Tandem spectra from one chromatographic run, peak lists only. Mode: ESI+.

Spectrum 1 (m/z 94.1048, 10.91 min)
large [over 25%]: 76.0943, 94.1049. medium [5 to 25%]: 50.9983, 55.9477.

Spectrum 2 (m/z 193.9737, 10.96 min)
large [over 25%]: 58.0653, 135.0441. medium [5 to 25%]: 63.9992, 81.0924, 105.8910, 116.9458, 163.2126.

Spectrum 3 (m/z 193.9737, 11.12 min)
large [over 25%]: 58.0654, 135.0442. medium [5 to 25%]: 136.8715.

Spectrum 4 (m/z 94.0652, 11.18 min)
large [over 25%]: 94.0652. medium [5 to 25%]: 76.0943. small [up to 5%]: 81.0610.

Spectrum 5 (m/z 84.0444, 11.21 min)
large [over 25%]: 84.0444. medium [5 to 25%]: 56.0498.

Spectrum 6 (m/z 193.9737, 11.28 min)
large [over 25%]: 58.0653, 135.0441. medium [5 to 25%]: 50.9240, 137.8167.

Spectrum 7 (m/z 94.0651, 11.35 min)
large [over 25%]: 94.0652. medium [5 to 25%]: 76.0943. small [up to 5%]: 50.0559.

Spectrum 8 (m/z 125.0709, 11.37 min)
large [over 25%]: 84.0445, 125.0710.

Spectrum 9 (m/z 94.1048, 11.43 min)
large [over 25%]: 76.0943, 94.1048. medium [5 to 25%]: 71.0853, 87.0676.

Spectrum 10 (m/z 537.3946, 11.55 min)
large [over 25%]: 282.2791, 537.3951. medium [5 to 25%]: 153.9459, 281.2947, 299.3057, 310.3111. small [up to 5%]: 56.9541, 272.9577, 494.0222.

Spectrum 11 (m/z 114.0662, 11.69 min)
large [over 25%]: 114.0662. medium [5 to 25%]: 72.0878, 86.0712.

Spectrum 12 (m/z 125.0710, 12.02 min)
large [over 25%]: 84.0444, 125.0710.

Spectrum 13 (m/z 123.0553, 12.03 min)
large [over 25%]: 123.0553. medium [5 to 25%]: 80.0494, 117.0401.

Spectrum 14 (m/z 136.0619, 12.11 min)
large [over 25%]: 136.0620. small [up to 5%]: 69.0945, 89.9263.

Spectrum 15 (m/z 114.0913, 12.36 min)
large [over 25%]: 114.0914. medium [5 to 25%]: 53.9140, 86.0710.

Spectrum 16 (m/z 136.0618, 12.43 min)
large [over 25%]: 136.0619. small [up to 5%]: 72.9830, 91.1145.

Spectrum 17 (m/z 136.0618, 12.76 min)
large [over 25%]: 136.0618. medium [5 to 25%]: 125.3639. small [up to 5%]: 58.3038, 63.2832, 63.5595, 67.7767, 70.3793, 87.3900, 101.7682, 132.5822.

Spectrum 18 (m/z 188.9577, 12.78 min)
large [over 25%]: 106.9046, 147.9311. medium [5 to 25%]: 53.9178, 132.9337, 165.9418. small [up to 5%]: 51.0675.

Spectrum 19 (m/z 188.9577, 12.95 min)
large [over 25%]: 106.9045, 147.9312. medium [5 to 25%]: 73.0911, 77.9914, 91.0402, 104.9842, 165.9420.

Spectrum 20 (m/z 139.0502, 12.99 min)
large [over 25%]: 90.9524, 121.0398, 139.0502.

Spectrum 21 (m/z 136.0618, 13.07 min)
large [over 25%]: 136.0619. small [up to 5%]: 57.9139, 65.0503.

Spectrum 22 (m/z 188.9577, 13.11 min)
large [over 25%]: 106.9045, 147.9311. medium [5 to 25%]: 133.8702, 165.9419, 188.9577.

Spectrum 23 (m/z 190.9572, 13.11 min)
large [over 25%]: 108.9043, 149.9309. medium [5 to 25%]: 167.9415, 190.9574.

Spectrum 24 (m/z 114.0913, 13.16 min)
large [over 25%]: 114.0914. medium [5 to 25%]: 71.2522, 73.6010, 74.2565, 79.4953, 84.6606, 86.0713, 88.4974, 88.5995, 110.3721.

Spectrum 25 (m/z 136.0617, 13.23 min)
large [over 25%]: 136.0619. small [up to 5%]: 61.9131, 63.0465.

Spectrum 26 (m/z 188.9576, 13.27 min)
large [over 25%]: 106.9045, 147.9312. medium [5 to 25%]: 74.0098, 105.0845, 165.9415, 188.9571.

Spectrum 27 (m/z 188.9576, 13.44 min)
large [over 25%]: 106.9045, 147.9311. medium [5 to 25%]: 59.9868, 110.1316, 116.0398, 117.1086, 142.9679, 165.9422, 173.8580, 188.9579.

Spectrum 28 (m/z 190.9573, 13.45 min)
large [over 25%]: 108.9043, 149.9308. medium [5 to 25%]: 60.0014, 105.9629, 149.9532, 167.9418, 190.9571.

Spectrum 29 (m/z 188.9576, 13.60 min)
large [over 25%]: 106.9046, 147.9312. medium [5 to 25%]: 79.9947, 135.1539, 162.9480, 165.9418, 165.9853, 178.9018, 181.0063.

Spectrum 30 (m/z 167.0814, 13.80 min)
large [over 25%]: 84.9597. medium [5 to 25%]: 102.9703, 124.0871, 125.0902, 125.9864, 143.9968, 167.0818. small [up to 5%]: 97.0760, 125.0854, 150.0660.

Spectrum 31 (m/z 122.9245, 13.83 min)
large [over 25%]: 54.9457, 80.0014, 117.0073.

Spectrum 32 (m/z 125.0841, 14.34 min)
large [over 25%]: 84.0445. small [up to 5%]: 54.9018, 103.8655, 107.0607.

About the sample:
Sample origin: Komagataella phaffii
MS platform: Q Exactive HF
Carbon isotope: 12C (unlabelled)
Method: HILIC BEH Amide, positive mode, ddMS2, Q Exactive HF
Study: Komagataella phaffii metabolites BEH Amide 10mM HCOONH4 15min
Tags: yeast, HILIC, metabolites
MassIVE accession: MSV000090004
